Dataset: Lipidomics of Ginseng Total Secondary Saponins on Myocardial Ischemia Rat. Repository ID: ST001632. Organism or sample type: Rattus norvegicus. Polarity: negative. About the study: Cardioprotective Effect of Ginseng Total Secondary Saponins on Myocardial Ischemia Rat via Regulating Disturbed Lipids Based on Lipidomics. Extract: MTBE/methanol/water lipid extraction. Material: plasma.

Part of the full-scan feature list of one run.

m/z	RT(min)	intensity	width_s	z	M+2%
442.781	12.31	3.2e4	6	2	-
835.535	12.31	3.1e4	5	1	-
749.583	12.31	1.2e4	6	1	-
886.613	12.31	9.9e3	7	-	-
885.755	12.31	7.2e3	7	-	-
804.546	12.32	8.5e3	7	-	-
885.303	12.32	7.9e3	5	3	-
885.820	12.32	7.8e3	5	2	-
802.560	12.34	3.1e6	6	1	10
401.280	12.34	8.5e4	6	2	-
401.285	12.34	2.7e4	6	-	-
854.581	12.34	2.3e4	13	-	-
885.669	12.34	1.0e4	6	-	-
803.598	12.34	9.8e3	4	1	-
864.574	12.34	7.8e3	9	1	-
803.622	12.34	7.1e3	6	1	-
792.532	12.35	1.8e4	10	1	33
861.550	12.37	2.5e5	6	1	14
742.540	12.37	3.2e4	8	1	-
870.548	12.37	3.2e4	9	1	-
760.514	12.37	9.1e3	8	1	-
738.508	12.39	2.1e4	4	-	-
810.529	12.39	1.7e4	7	1	-
819.551	12.39	1.7e4	9	-	-
761.582	12.39	1.3e4	5	-	-
862.598	12.39	1.2e4	6	-	-
828.576	12.40	7.8e5	6	1	11
852.576	12.40	1.8e5	14	1	-
414.288	12.40	2.9e4	5	2	-
764.546	12.40	1.4e4	6	1	-
768.556	12.40	1.0e4	5	-	-
746.514	12.42	3.4e4	5	1	15
896.564	12.42	2.2e4	6	1	-
818.548	12.42	1.3e4	6	-	-
764.525	12.42	1.1e4	6	1	-
714.509	12.44	5.1e4	4	1	7
887.567	12.46	1.9e5	4	1	16
840.577	12.46	1.0e5	5	1	13
810.566	12.46	8.8e4	5	1	6
911.566	12.46	3.2e4	5	1	-
851.629	12.46	1.9e4	4	1	14
790.562	12.46	1.8e4	5	1	-
772.530	12.46	1.4e4	5	1	-
600.390	12.46	8.5e3	14	1	-
740.525	12.47	1.3e4	5	1	-
878.591	12.49	2.2e6	6	1	12
812.582	12.49	1.1e5	6	1	12
439.296	12.49	6.8e4	7	2	-
946.580	12.49	5.8e4	6	1	14
895.582	12.49	2.4e4	7	1	16
439.302	12.49	2.1e4	5	2	-
836.583	12.49	1.7e4	15	-	-
864.613	12.49	7.6e3	9	-	-
962.554	12.49	7.4e3	5	-	-
868.563	12.51	3.7e4	7	1	24
879.635	12.51	7.6e3	5	-	-
816.576	12.52	1.1e5	7	1	18
904.608	12.52	1.5e4	6	1	-
899.566	12.52	9.9e3	9	1	-
786.567	12.52	9.4e3	8	1	-
838.598	12.54	7.9e4	6	1	17
788.582	12.54	3.2e4	4	1	-
803.197	12.54	9.8e3	5	1	45
778.560	12.56	6.5e5	4	1	9
775.597	12.56	2.8e5	4	1	9
722.514	12.56	6.3e4	5	1	-
913.582	12.56	5.9e4	5	1	-
795.551	12.56	9.4e3	4	-	-
866.593	12.56	9.3e3	10	1	-
715.577	12.56	9.3e3	4	-	-
880.608	12.58	1.8e5	4	1	18
402.288	12.58	2.5e4	5	2	-
790.540	12.58	2.5e4	4	1	-
872.565	12.58	2.3e4	6	1	-
842.593	12.58	1.7e4	5	1	-
801.613	12.58	1.7e4	5	1	-
794.548	12.59	9.7e3	5	-	-
804.576	12.61	7.0e5	6	1	12
922.580	12.61	4.4e4	7	1	16
844.564	12.61	4.3e4	7	1	-
794.571	12.61	2.9e4	5	1	-
871.583	12.61	2.6e4	6	1	-
748.530	12.61	2.4e4	8	1	-
744.556	12.61	1.3e4	5	-	-
854.823	12.61	7.3e3	4	2	-
854.591	12.63	3.9e6	6	1	11
427.296	12.63	1.1e5	6	2	-
427.301	12.63	3.4e4	5	2	-
855.547	12.63	3.1e4	6	1	-
402.289	12.63	1.7e4	6	-	-
854.841	12.63	6.9e3	5	2	-
804.557	12.64	2.6e4	8	1	-
855.573	12.64	1.9e4	7	-	-
827.629	12.64	1.5e4	6	1	-
582.511	12.66	1.4e4	5	-	-
831.574	12.68	3.5e4	6	-	-
863.565	12.68	1.1e4	8	1	-
830.591	12.69	2.6e6	8	1	12
415.296	12.69	9.0e4	7	2	-
770.571	12.69	2.9e4	6	1	-
